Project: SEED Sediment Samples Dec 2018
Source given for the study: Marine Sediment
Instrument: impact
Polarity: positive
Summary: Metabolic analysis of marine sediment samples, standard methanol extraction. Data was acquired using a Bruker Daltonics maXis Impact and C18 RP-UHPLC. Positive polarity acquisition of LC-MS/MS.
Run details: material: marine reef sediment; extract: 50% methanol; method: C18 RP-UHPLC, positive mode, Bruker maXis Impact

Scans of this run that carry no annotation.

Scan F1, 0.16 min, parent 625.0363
strong (>30%): 622.029
medium (5-30%): 540.006 623.032
weak (<5%): 393.971 413.977 415.973 455.986 475.993 477.989 558.017

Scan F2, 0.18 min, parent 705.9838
strong (>30%): 644.010 705.980
medium (5-30%): 602.024 645.013
weak (<5%): 685.999

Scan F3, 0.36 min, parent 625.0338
strong (>30%): 622.029
medium (5-30%): 540.007 623.032
weak (<5%): 393.971 413.977 455.987 475.994 477.989 541.008 558.018

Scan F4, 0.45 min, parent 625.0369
strong (>30%): 622.029
medium (5-30%): 540.007 623.031
weak (<5%): 393.970 415.973 455.989 475.994 477.989 541.008 558.017

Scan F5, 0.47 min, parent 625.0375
strong (>30%): 622.029
medium (5-30%): 477.990 540.006 623.032
weak (<5%): 393.970 413.979 415.973 455.987 475.994 558.017

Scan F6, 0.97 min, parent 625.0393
strong (>30%): 622.029
medium (5-30%): 540.006 623.032
weak (<5%): 393.971 413.979 455.988 475.995 477.990 541.009 558.017

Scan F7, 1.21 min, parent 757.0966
strong (>30%): 644.009
medium (5-30%): 136.073 645.015
weak (<5%): 137.076 140.066

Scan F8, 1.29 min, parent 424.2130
strong (>30%): 198.043 216.054 234.066 311.129
medium (5-30%): 84.961 199.048 265.122 283.132 312.130 329.141

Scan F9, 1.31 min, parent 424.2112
strong (>30%): 198.044 216.055 234.065 311.128
medium (5-30%): 217.056 265.121 283.131 301.144 329.142
weak (<5%): 188.059

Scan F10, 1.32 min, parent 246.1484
strong (>30%): 136.073
medium (5-30%): 96.082 133.062 142.068 151.075 152.039 160.082 170.047 188.060
weak (<5%): 114.089

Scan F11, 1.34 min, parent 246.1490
strong (>30%): 136.073
medium (5-30%): 137.077 151.072 160.080 170.049 188.060
weak (<5%): 96.082

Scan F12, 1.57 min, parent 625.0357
strong (>30%): 622.029
medium (5-30%): 540.006 623.031
weak (<5%): 393.971 415.972 455.988 475.995 477.989 541.009 558.016

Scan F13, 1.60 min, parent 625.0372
strong (>30%): 622.029
medium (5-30%): 540.006 623.032
weak (<5%): 393.970 413.976 415.973 455.989 475.994 477.989 558.017

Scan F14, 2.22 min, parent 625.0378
strong (>30%): 622.029
medium (5-30%): 540.006 623.032
weak (<5%): 393.972 415.974 455.989 475.993 477.990 541.008 558.015

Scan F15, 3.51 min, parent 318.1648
strong (>30%): 139.050 174.573 189.043

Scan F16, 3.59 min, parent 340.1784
strong (>30%): 114.090 316.160 340.177

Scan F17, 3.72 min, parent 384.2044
strong (>30%): 89.061 384.203
medium (5-30%): 133.087 140.070 177.110 381.195

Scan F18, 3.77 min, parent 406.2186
strong (>30%): 406.216
medium (5-30%): 89.061 133.086 144.075 177.114

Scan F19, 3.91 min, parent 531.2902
strong (>30%): 531.287
medium (5-30%): 133.085 361.186 528.276 528.777

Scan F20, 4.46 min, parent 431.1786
strong (>30%): 431.179
medium (5-30%): 124.937 287.064
weak (<5%): 89.059 185.114 186.119 288.070

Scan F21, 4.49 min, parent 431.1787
strong (>30%): 431.178
medium (5-30%): 124.938 287.062
weak (<5%): 185.114 288.067

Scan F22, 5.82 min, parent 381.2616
strong (>30%): 171.063 381.261
medium (5-30%): 173.078
weak (<5%): 121.060 172.066

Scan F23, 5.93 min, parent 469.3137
strong (>30%): 259.116 469.312
medium (5-30%): 215.088 217.102 260.120 261.128
weak (<5%): 171.061

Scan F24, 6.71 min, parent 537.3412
strong (>30%): 537.340
medium (5-30%): 80.947 200.951

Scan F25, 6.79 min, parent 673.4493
strong (>30%): 673.449
medium (5-30%): 670.423
weak (<5%): 128.952 158.963 200.952 262.923 336.925

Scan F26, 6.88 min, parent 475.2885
strong (>30%): 475.286
medium (5-30%): 227.200 473.347
weak (<5%): 200.955 228.203

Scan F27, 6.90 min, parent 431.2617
strong (>30%): 227.203 431.260
medium (5-30%): 90.977 158.963 226.951 228.203 429.314

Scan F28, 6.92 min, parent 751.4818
strong (>30%): 751.482
weak (<5%): 227.201

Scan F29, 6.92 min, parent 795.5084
strong (>30%): 795.509
weak (<5%): 227.200 663.433

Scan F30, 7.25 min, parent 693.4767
strong (>30%): 693.477
medium (5-30%): 158.965 216.926 226.952

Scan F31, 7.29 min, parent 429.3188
strong (>30%): 429.319
medium (5-30%): 311.293
weak (<5%): 90.976 158.963 312.300

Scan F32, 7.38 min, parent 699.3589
strong (>30%): 699.361
medium (5-30%): 226.951

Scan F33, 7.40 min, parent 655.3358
strong (>30%): 655.335
weak (<5%): 216.919

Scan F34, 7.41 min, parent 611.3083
strong (>30%): 611.307
medium (5-30%): 200.953
weak (<5%): 128.954 158.963 201.952 216.922 336.925 609.344 609.392

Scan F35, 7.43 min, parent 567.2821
strong (>30%): 567.282
medium (5-30%): 226.950
weak (<5%): 158.963

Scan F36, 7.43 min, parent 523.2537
strong (>30%): 523.255
weak (<5%): 523.187 523.337

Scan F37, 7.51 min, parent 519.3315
strong (>30%): 519.333
medium (5-30%): 180.894

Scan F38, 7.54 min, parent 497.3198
strong (>30%): 497.320
medium (5-30%): 90.976 128.954 158.964 226.952
weak (<5%): 495.335

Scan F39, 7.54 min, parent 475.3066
strong (>30%): 475.306
weak (<5%): 90.978 226.949 472.295

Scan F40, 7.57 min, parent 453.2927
strong (>30%): 453.292
weak (<5%): 289.164

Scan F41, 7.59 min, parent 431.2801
strong (>30%): 431.280
medium (5-30%): 90.976 158.965 226.948 311.298

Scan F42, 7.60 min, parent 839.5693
strong (>30%): 839.571
weak (<5%): 90.978 158.961 200.952 216.918 226.949 362.924

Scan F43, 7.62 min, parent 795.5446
strong (>30%): 795.544
weak (<5%): 90.977

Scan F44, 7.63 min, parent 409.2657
strong (>30%): 409.267 409.764

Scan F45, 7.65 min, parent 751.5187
strong (>30%): 751.518
weak (<5%): 226.950

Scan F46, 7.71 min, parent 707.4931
strong (>30%): 707.492
weak (<5%): 226.954 300.900 644.017

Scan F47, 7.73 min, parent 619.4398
strong (>30%): 619.440
medium (5-30%): 477.990 540.006 558.018
weak (<5%): 331.955 393.972 413.977 415.971 455.989 475.994

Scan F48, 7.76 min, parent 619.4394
strong (>30%): 540.007 619.440
medium (5-30%): 331.956 393.969 413.977 415.974 455.987 475.995 477.991 558.018

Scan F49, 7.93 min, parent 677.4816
strong (>30%): 200.952 677.478
medium (5-30%): 216.921 226.950 336.926 337.933 393.296
weak (<5%): 158.963 218.918

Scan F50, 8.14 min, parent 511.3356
strong (>30%): 511.335
medium (5-30%): 256.261 283.260

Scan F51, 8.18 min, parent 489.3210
strong (>30%): 489.320
medium (5-30%): 90.975 158.963 487.362

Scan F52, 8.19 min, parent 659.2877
strong (>30%): 659.287
medium (5-30%): 200.952 216.924
weak (<5%): 90.976 140.069 158.965

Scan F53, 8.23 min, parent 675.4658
strong (>30%): 675.467
medium (5-30%): 200.952 216.921 336.925
weak (<5%): 206.894 218.918 226.953

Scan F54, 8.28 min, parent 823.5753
strong (>30%): 823.574
medium (5-30%): 226.952
weak (<5%): 301.215

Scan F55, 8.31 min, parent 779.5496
strong (>30%): 779.550
weak (<5%): 158.965 200.952 226.951

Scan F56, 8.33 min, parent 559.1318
strong (>30%): 559.130
medium (5-30%): 90.976 158.963 216.923
weak (<5%): 128.955 223.062 226.950 286.004 301.211

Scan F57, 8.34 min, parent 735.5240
strong (>30%): 735.525
weak (<5%): 200.951 216.923 226.950 336.927 401.300

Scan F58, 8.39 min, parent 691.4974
strong (>30%): 226.950 691.498
medium (5-30%): 158.964 200.952 216.921 218.919
weak (<5%): 128.952

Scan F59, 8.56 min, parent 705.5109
strong (>30%): 705.512
medium (5-30%): 158.964 226.951
weak (<5%): 200.948 362.932 368.895 644.008 703.455

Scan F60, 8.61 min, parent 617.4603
strong (>30%): 540.006 617.460
medium (5-30%): 331.953 393.970 413.978 415.973 455.990 475.994 477.987 558.016
